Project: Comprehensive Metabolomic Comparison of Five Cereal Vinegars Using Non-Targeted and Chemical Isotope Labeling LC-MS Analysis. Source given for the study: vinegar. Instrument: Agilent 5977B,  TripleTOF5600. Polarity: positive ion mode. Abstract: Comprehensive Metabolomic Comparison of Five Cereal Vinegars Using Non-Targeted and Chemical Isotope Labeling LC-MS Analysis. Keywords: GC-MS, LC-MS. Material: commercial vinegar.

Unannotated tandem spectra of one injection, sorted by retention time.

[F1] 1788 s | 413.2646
|m/z|相対強度 %|
|:-:|:-:|
|413.2639|100|
|321.2535|7|
|92.0577|4|
|81.0724|2|

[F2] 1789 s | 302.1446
|m/z|相対強度 %|
|:-:|:-:|
|284.2881|100|
|284.3064|33|
|217.0567|29|
|106.0842|17|
|160.9851|8|

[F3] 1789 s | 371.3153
|m/z|相対強度 %|
|:-:|:-:|
|266.9985|100|
|250.9702|45|
|355.0682|34|
|73.0479|31|
|281.0534|17|
|265.0215|16|
|248.9859|15|
|222.9386|10|
|129.0576|9|
|133.0131|9|
|285.0092|9|
|111.0431|6|
|266.1508|5|
|178.9657|5|
|249.0047|5|
|192.9822|5|
|268.9795|4|
|147.0661|4|

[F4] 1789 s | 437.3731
|m/z|相対強度 %|
|:-:|:-:|
|384.3212|100|
|149.0280|83|
|437.3694|71|
|150.0194|62|
|402.3138|34|

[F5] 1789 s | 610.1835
|m/z|相対強度 %|
|:-:|:-:|
|355.0702|100|
|281.0478|49|
|400.9888|42|
|221.0828|30|
|267.0051|25|
|415.0346|13|
|326.9534|9|
|207.0309|8|
|147.0721|8|
|73.0497|7|
|248.9896|6|
|371.1002|6|
|489.0667|5|
|265.0216|5|
|250.9464|5|
|415.0492|5|
|577.1027|4|
|489.0482|4|

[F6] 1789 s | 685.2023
|m/z|相対強度 %|
|:-:|:-:|
|685.1985|100|
|342.0266|82|
|341.0200|79|
|430.0872|36|
|430.0682|30|
|429.0693|30|
|400.9769|29|
|148.0644|27|
|266.9966|26|
|355.0552|24|
|147.0711|23|
|429.0953|20|
|357.1551|18|
|221.0912|9|
|430.1111|7|
|222.0797|5|
|207.0268|5|
|73.0483|4|

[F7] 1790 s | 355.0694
|m/z|相対強度 %|
|:-:|:-:|
|266.9967|100|
|165.0692|65|
|168.8695|53|
|250.9522|48|
|91.0551|29|
|254.8640|16|
|251.1020|16|
|73.0510|9|

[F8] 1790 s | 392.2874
|m/z|相対強度 %|
|:-:|:-:|
|149.0226|100|
|150.0272|50|
|351.1889|11|
|270.9901|10|
|252.0410|9|
|71.0892|9|
|73.0474|1|
|57.0739|1|

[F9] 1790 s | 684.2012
|m/z|相対強度 %|
|:-:|:-:|
|429.0940|100|
|684.2041|99|
|341.0104|70|
|207.0312|31|
|355.0619|27|
|355.0786|20|
|400.9771|20|
|147.0650|19|
|281.0493|18|
|266.9910|15|
|221.0777|14|
|324.9985|13|
|281.0405|12|
|221.0929|12|
|340.9880|8|
|147.1039|5|
|73.0456|5|
|324.9686|3|

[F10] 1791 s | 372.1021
|m/z|相対強度 %|
|:-:|:-:|
|267.9997|100|
|356.0755|76|
|251.9664|68|
|266.9991|55|
|249.9885|33|
|73.0492|25|
|250.9677|24|
|248.9830|21|
|282.0586|14|
|223.9290|10|
|266.0240|9|
|266.0087|8|
|265.0206|8|
|250.9856|8|
|249.9968|8|
|223.9449|7|
|179.9567|7|
|355.0979|6|

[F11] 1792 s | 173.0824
|m/z|相対強度 %|
|:-:|:-:|
|90.9046|100|
|173.0857|42|
|131.9308|25|
|62.9836|19|
|55.9383|15|
|95.0848|9|
|88.0145|8|
|76.0230|8|
|71.0620|7|
|76.0157|5|
|72.0909|5|

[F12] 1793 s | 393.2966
|m/z|相対強度 %|
|:-:|:-:|
|149.0240|100|
|151.0392|20|

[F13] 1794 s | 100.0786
|m/z|相対強度 %|
|:-:|:-:|
|57.9368|100|
|53.0425|73|
|55.0553|40|
|79.0519|39|
|81.0693|30|
|59.9312|26|
|58.0305|21|
|56.9654|20|
|83.9380|12|
|77.0355|12|
|80.0540|6|
|58.9603|5|
|55.9377|5|

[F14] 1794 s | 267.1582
|m/z|相対強度 %|
|:-:|:-:|
|184.8831|100|
|156.8940|56|
|98.9848|42|
|56.9689|23|
|77.0385|23|
|250.9621|20|
|105.0338|19|
|80.9765|15|
|140.8958|11|
|93.0673|9|
|79.0558|9|
|55.9367|7|
|149.0564|4|

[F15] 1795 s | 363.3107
|m/z|相対強度 %|
|:-:|:-:|
|261.0429|100|
|217.0541|89|
|345.2935|74|
|117.0053|58|
|174.8879|35|
|55.9371|20|
|59.0470|10|

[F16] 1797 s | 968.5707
|m/z|相対強度 %|
|:-:|:-:|
|968.5849|100|
|933.5490|43|
|177.1121|7|
|327.1741|4|
|87.0427|1|

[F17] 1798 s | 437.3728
|m/z|相対強度 %|
|:-:|:-:|
|385.3081|100|
|402.3252|51|
|129.0766|29|
|159.1131|21|
|403.3109|17|
|402.3371|17|
|402.3563|17|
|367.3052|16|

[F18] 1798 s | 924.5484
|m/z|相対強度 %|
|:-:|:-:|
|924.5394|100|
|889.5026|21|
|785.4600|11|
|889.5613|9|
|327.1664|5|
|878.5596|4|
|133.0917|4|
|177.1102|3|
|89.0623|1|

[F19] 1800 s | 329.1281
|m/z|相対強度 %|
|:-:|:-:|
|98.9848|100|
|227.0601|22|
|176.9903|16|
|152.9856|11|
|80.9735|10|
|113.9615|5|
|110.9780|3|
|174.9905|3|
|152.9749|3|
|75.0308|2|
|56.9667|2|
|174.9998|1|

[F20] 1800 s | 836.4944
|m/z|相対強度 %|
|:-:|:-:|
|801.4307|100|
|697.3782|71|
|801.4753|69|
|697.4073|36|
|405.2244|28|
|801.4561|25|
|133.0878|24|
|475.2433|13|
|475.2848|6|

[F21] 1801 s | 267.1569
|m/z|相対強度 %|
|:-:|:-:|
|184.8773|100|
|98.9839|82|
|156.8944|52|
|105.0312|28|
|56.9659|28|
|156.8853|17|
|77.0404|16|
|80.9720|8|

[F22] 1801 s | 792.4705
|m/z|相対強度 %|
|:-:|:-:|
|792.4635|100|
|757.4289|42|
|653.3536|23|
|757.3957|21|
|405.2237|14|
|757.4681|12|
|89.0589|7|
|245.1088|2|

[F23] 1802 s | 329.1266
|m/z|相対強度 %|
|:-:|:-:|
|98.9842|100|
|80.9761|24|
|152.9837|18|
|227.0644|13|
|152.9967|5|
|108.9932|3|

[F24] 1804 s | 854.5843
|m/z|相対強度 %|
|:-:|:-:|
|837.5367|100|
|837.6002|57|
|147.1099|14|
|147.0953|11|
|129.0887|6|
|73.0690|2|

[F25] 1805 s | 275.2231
|m/z|相対強度 %|
|:-:|:-:|
|257.2726|100|
|57.0751|94|
|88.0755|88|
|183.9631|85|
|202.0538|44|

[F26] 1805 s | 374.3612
|m/z|相対強度 %|
|:-:|:-:|
|374.3572|100|
|358.0594|25|
|269.9937|21|
|150.1178|16|
|358.0910|10|
|269.0022|9|
|73.0450|8|
|268.0056|7|
|251.9672|6|
|357.0796|6|
|268.9814|5|
|252.9628|5|
|132.0997|5|
|76.0465|3|
|73.0522|3|
|70.0671|3|
|88.0781|2|
|74.0497|1|

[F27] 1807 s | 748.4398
|m/z|相対強度 %|
|:-:|:-:|
|713.4092|100|
|748.4438|83|
|609.3474|38|
|405.2193|9|
|133.0837|6|
|713.3447|6|
|666.5273|5|
|505.2876|5|
|301.1673|3|
|505.2972|2|
|327.1820|2|

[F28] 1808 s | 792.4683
|m/z|相対強度 %|
|:-:|:-:|
|757.4441|100|
|792.4736|68|
|653.3695|39|
|757.4166|35|
|405.2191|29|
|757.4955|20|
|405.2334|11|
|105.0696|9|
|133.0882|8|
|223.1053|8|
|327.1823|6|

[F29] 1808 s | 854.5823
|m/z|相対強度 %|
|:-:|:-:|
|837.5518|100|
|854.5812|77|
|147.1014|14|
|335.2646|10|
|327.1868|6|
|671.4887|4|
|525.3796|4|
|271.1488|4|
|203.1220|3|
|745.5195|3|
|818.7197|2|
|294.2558|2|
|73.0649|2|
|75.0443|1|
|291.2338|1|
|271.1732|1|
|175.1140|1|

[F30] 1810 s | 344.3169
|m/z|相対強度 %|
|:-:|:-:|
|327.0873|100|
|327.0629|50|
|168.0635|36|
|254.2908|25|
|140.9133|19|
|153.0771|15|
|152.0621|15|
|300.2841|14|
|101.0202|12|
|69.0707|10|
|83.0836|4|

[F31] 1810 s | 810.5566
|m/z|相対強度 %|
|:-:|:-:|
|793.5215|100|
|367.2281|14|
|283.1538|13|
|295.1653|12|
|409.3004|11|
|793.4807|11|
|203.1246|8|
|221.1375|8|
|291.2448|7|
|101.0634|7|
|481.3484|7|
|147.1049|6|
|165.0891|6|
|147.0964|5|
|295.1812|5|
|131.0762|5|
|701.4807|4|
|227.1232|4|

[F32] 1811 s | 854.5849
|m/z|相対強度 %|
|:-:|:-:|
|854.5806|100|
|837.5441|83|
|837.5864|29|
|745.5159|26|
|525.3717|22|
|367.2327|19|
|147.1018|17|
|271.1556|12|
|525.3943|11|
|367.2150|7|
|73.0672|5|
|837.4955|4|
|837.6119|4|
|247.2081|2|
|133.0836|1|

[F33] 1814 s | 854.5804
|m/z|相対強度 %|
|:-:|:-:|
|854.5837|100|
|837.5698|98|
|837.5259|28|
|367.2327|22|
|397.2871|20|
|147.0975|13|
|335.2494|12|
|525.3817|11|
|227.1210|11|
|291.2270|10|
|525.3622|8|
|271.1662|7|
|295.1558|6|
|247.2041|5|
|327.1809|4|
|73.0658|4|
|271.1453|4|
|223.1159|4|

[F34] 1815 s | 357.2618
|m/z|相対強度 %|
|:-:|:-:|
|357.2648|100|
|115.0365|52|
|87.0436|23|
|297.8262|20|
|251.8260|15|
|57.0742|14|
|252.9542|11|
|129.0005|10|
|235.8271|7|
|227.0294|7|
|72.0831|6|
|133.0470|5|
|84.9612|4|

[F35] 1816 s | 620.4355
|m/z|相対強度 %|
|:-:|:-:|
|603.4140|100|
|347.2459|18|
|311.1826|17|
|603.3938|12|
|221.1321|11|
|149.0900|9|
|149.0820|5|
|291.2321|4|
|165.0954|3|
|71.0849|2|

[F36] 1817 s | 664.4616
|m/z|相対強度 %|
|:-:|:-:|
|647.4475|100|
|221.1378|33|
|227.1267|27|
|291.2288|23|
|647.3989|20|
|149.0761|19|
|481.3625|18|
|131.0710|15|
|75.0510|9|
|247.1348|8|
|101.0668|8|
|149.0874|6|
|147.1055|6|
|247.1969|3|

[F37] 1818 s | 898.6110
|m/z|相対強度 %|
|:-:|:-:|
|881.5613|100|
|367.2472|16|
|881.6187|15|
|367.2274|15|
|441.2712|14|
|881.5934|13|
|315.1913|12|
|295.1845|11|
|101.0598|9|
|569.4058|8|
|209.1154|7|
|149.0805|6|

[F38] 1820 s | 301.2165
|m/z|相対強度 %|
|:-:|:-:|
|127.0094|100|
|255.0519|71|
|175.1006|59|
|173.1277|44|
|145.0195|40|
|241.2015|34|
|188.8549|30|
|171.1142|29|
|143.0826|27|
|283.2174|19|
|59.9287|9|

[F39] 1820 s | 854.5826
|m/z|相対強度 %|
|:-:|:-:|
|837.5593|100|
|854.5872|77|
|367.2306|15|
|271.1526|13|
|525.3826|8|
|147.0986|8|
|295.1775|7|
|397.2890|6|
|203.1248|5|
|327.1765|5|
|291.2292|4|
|335.2605|4|
|205.1023|3|
|121.0641|3|
|101.0605|2|
|837.4595|2|
|745.4859|2|
|165.0896|2|

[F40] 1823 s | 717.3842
|m/z|相対強度 %|
|:-:|:-:|
|717.3904|100|
|519.3367|34|
|627.3630|9|
|447.2635|9|
|669.4380|3|

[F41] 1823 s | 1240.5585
|m/z|相対強度 %|
|:-:|:-:|
|1240.5680|100|
|345.1569|8|
|413.1777|6|
|689.2788|5|
|431.2100|5|
|155.0714|4|
|1223.4980|4|
|241.1054|4|
|603.2841|4|
|431.1792|3|
|535.2204|3|
|259.1065|3|
|775.3070|2|
|327.1566|1|
|155.0775|1|
|603.2525|1|
|517.2277|1|
|517.2534|1|

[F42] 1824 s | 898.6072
|m/z|相対強度 %|
|:-:|:-:|
|898.5957|100|
|881.5717|94|
|898.6198|57|
|881.6125|16|
|203.1244|14|
|497.3558|14|
|147.0986|14|
|335.2667|11|
|371.1898|9|
|291.2357|9|
|371.2029|8|
|315.1864|7|
|165.0955|7|
|441.3025|6|
|441.3232|6|
|101.0625|5|
|149.0853|4|
|205.1024|4|

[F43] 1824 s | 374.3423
|m/z|相対強度 %|
|:-:|:-:|
|253.9602|100|
|73.0490|98|
|358.0720|79|
|106.0876|22|
|114.0709|11|
|75.0450|9|

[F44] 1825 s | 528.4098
|m/z|相対強度 %|
|:-:|:-:|
|511.3958|100|
|511.3783|71|
|273.2452|42|
|229.2088|29|
|133.0950|22|
|89.0626|15|
|71.0862|5|

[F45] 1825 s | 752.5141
|m/z|相対強度 %|
|:-:|:-:|
|752.5044|100|
|735.4750|63|
|221.1391|46|
|149.0790|21|
|441.3141|16|
|315.1765|15|
|735.4421|13|
|291.2299|8|
|569.4191|7|
|101.0653|6|
|75.0474|4|
|85.1018|3|

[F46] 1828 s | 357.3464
|m/z|相対強度 %|
|:-:|:-:|
|296.2923|100|
|115.0390|44|
|87.0465|44|
|57.0735|15|
|296.3169|15|
|250.9589|14|
|187.9786|12|
|71.0885|7|
|166.8719|4|

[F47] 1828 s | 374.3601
|m/z|相対強度 %|
|:-:|:-:|
|374.3623|100|
|267.9907|23|
|269.9911|22|
|73.0483|21|
|312.3232|20|
|74.0510|15|
|358.0694|14|
|252.9637|14|
|312.3325|13|
|284.0473|12|
|270.0040|12|
|135.0125|12|
|358.0536|11|
|251.9929|7|
|57.0716|6|
|83.0520|5|
|266.0130|5|
|358.0869|3|

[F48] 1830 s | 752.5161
|m/z|相対強度 %|
|:-:|:-:|
|752.5135|100|
|735.4946|48|
|735.4680|35|
|221.1358|20|
|149.0791|20|
|441.3227|16|
|247.2099|7|
|315.1790|6|
|335.2620|6|
|371.1989|5|
|497.3378|5|
|569.4097|5|
|291.2354|5|
|131.0675|5|
|101.0589|3|
|497.3468|3|
|75.0456|3|
|209.1122|3|

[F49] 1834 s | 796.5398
|m/z|相対強度 %|
|:-:|:-:|
|796.5309|100|
|779.5001|62|
|779.5306|50|
|221.1417|16|
|149.0785|15|
|247.1966|11|
|485.3564|9|
|415.2093|8|
|359.1948|7|
|277.2186|6|
|89.0614|5|
|177.1086|4|
|315.1927|4|
|233.1341|3|
|87.0435|3|
|315.1815|3|
|131.0702|3|
|291.2216|3|

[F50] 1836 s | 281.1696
|m/z|相対強度 %|
|:-:|:-:|
|248.9892|100|
|149.0228|87|
|150.0265|81|
|151.0276|39|
|198.9375|18|
|265.0186|16|
|121.0268|14|
|179.0115|13|
|170.8662|13|
|83.0521|12|
|122.0373|11|
|265.0036|11|
|221.1230|10|
|55.0593|10|
|84.9558|9|
|154.1661|8|
|151.0342|8|
|57.0723|8|

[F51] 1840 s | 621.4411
|m/z|相対強度 %|
|:-:|:-:|
|604.3916|100|
|177.1179|43|
|604.4211|20|
|133.0869|9|

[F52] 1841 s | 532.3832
|m/z|相対強度 %|
|:-:|:-:|
|403.2422|100|
|515.3384|75|
|277.2114|55|
|515.3804|38|
|515.3632|25|
|121.0685|24|
|233.1926|17|
|89.0636|16|
|209.1216|8|

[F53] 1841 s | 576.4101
|m/z|相対強度 %|
|:-:|:-:|
|576.4017|100|
|233.1877|19|
|559.3964|16|
|177.1169|3|

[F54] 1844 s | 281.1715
|m/z|相対強度 %|
|:-:|:-:|
|281.1679|100|
|265.0275|82|
|150.0253|79|
|151.0245|72|
|248.9846|53|
|149.0232|34|
|191.0040|29|
|121.0221|27|
|157.8866|26|
|93.0271|13|
|69.0701|11|
|152.9603|4|
|93.0353|3|
|57.0738|3|
|55.0640|3|

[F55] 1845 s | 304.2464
|m/z|相対強度 %|
|:-:|:-:|
|91.0549|100|
|212.2343|93|
|172.8593|41|
|143.8619|13|
|58.0671|12|
|286.2171|9|
|113.0593|7|
|196.8876|6|
|65.0445|5|
|72.9366|5|
|69.0702|5|
|115.9567|4|
|111.1160|4|
|128.8788|3|
|74.9356|2|
|257.9669|2|
|217.0569|2|
|107.0850|1|

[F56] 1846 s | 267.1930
|m/z|相対強度 %|
|:-:|:-:|
|156.8865|100|
|184.8840|42|
|98.9801|30|
|149.0540|26|
|77.0371|18|
|56.9684|14|
|105.0336|13|
|105.0683|13|
|80.9709|8|
|57.0749|7|
|81.0712|3|

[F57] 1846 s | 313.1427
|m/z|相対強度 %|
|:-:|:-:|
|91.0549|100|
|149.0247|72|
|230.8862|25|
|121.0296|17|
|277.2046|12|
|67.0537|11|
|151.1132|9|
|267.1353|6|
|98.9772|5|
|84.9594|5|
|156.9366|5|
|65.0400|4|

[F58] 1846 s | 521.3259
|m/z|相対強度 %|
|:-:|:-:|
|105.0707|100|
|283.0387|67|
|207.0301|25|
|250.9881|20|
|283.0511|11|
|281.0514|7|
|225.1315|6|

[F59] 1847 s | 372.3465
|m/z|相対強度 %|
|:-:|:-:|
|268.0019|100|
|266.9995|90|
|356.0639|82|
|251.9668|67|
|73.0484|36|
|282.0602|25|
|101.0603|25|
|250.9709|22|
|74.0508|19|
|71.0911|15|
|266.0267|14|
|206.0179|10|
|222.9425|10|
|178.9680|10|
|55.0569|10|
|268.9743|9|
|111.0420|9|
|147.0602|7|

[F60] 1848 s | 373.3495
|m/z|相対強度 %|
|:-:|:-:|
|268.9971|100|
|252.9593|73|
|357.0717|46|
|250.9778|44|
|267.0244|25|
|283.0463|23|
|251.9644|17|
|267.0117|15|
|73.0443|10|
|180.9625|8|
|73.0518|8|
|283.0614|8|
|224.9259|5|
